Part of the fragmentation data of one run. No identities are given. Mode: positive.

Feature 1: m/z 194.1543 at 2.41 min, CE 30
moz <- c(98.0601, 104.0708, 129.0732, 135.0442, 194.1542)
ab <- c(13, 38, 18, 38, 999)

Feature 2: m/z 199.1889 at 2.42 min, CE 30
moz <- c(74.0964, 199.1890)
ab <- c(19, 999)

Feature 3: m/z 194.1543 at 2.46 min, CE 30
moz <- c(98.0600, 104.0710, 135.0443, 194.1541)
ab <- c(12, 19, 43, 999)

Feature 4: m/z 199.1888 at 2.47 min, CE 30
moz <- c(74.0967, 80.9482, 100.0756, 199.1890)
ab <- c(16, 7, 8, 999)

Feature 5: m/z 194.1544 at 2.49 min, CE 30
moz <- c(98.0599, 104.0710, 135.0442, 194.1543)
ab <- c(9, 19, 41, 999)

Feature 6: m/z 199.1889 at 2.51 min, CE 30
moz <- c(74.0965, 100.0756, 199.1890)
ab <- c(15, 9, 999)

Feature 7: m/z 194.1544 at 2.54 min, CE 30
moz <- c(98.0604, 104.0710, 135.0444, 194.1542)
ab <- c(14, 19, 42, 999)

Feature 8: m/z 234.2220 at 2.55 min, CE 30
moz <- c(129.0731, 219.1588, 234.2220)
ab <- c(17, 5, 999)

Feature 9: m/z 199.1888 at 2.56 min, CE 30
moz <- c(74.0966, 199.1890)
ab <- c(20, 999)

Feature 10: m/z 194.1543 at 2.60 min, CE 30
moz <- c(98.0603, 104.0709, 129.0731, 135.0443, 194.1542)
ab <- c(12, 38, 14, 42, 999)

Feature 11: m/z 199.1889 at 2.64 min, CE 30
moz <- c(74.0966, 199.1891)
ab <- c(16, 999)

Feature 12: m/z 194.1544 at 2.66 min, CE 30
moz <- c(98.0601, 104.0708, 129.0730, 135.0443, 194.1542)
ab <- c(16, 19, 11, 39, 999)

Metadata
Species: Arabidopsis thaliana
Acquired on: Thermo Q Exactive HF hybrid Orbitrap
Method: lipidomics, CSH C18, positive mode
Material: plant tissue
Study: Arabidopsis Nit1 knockout metabolomics
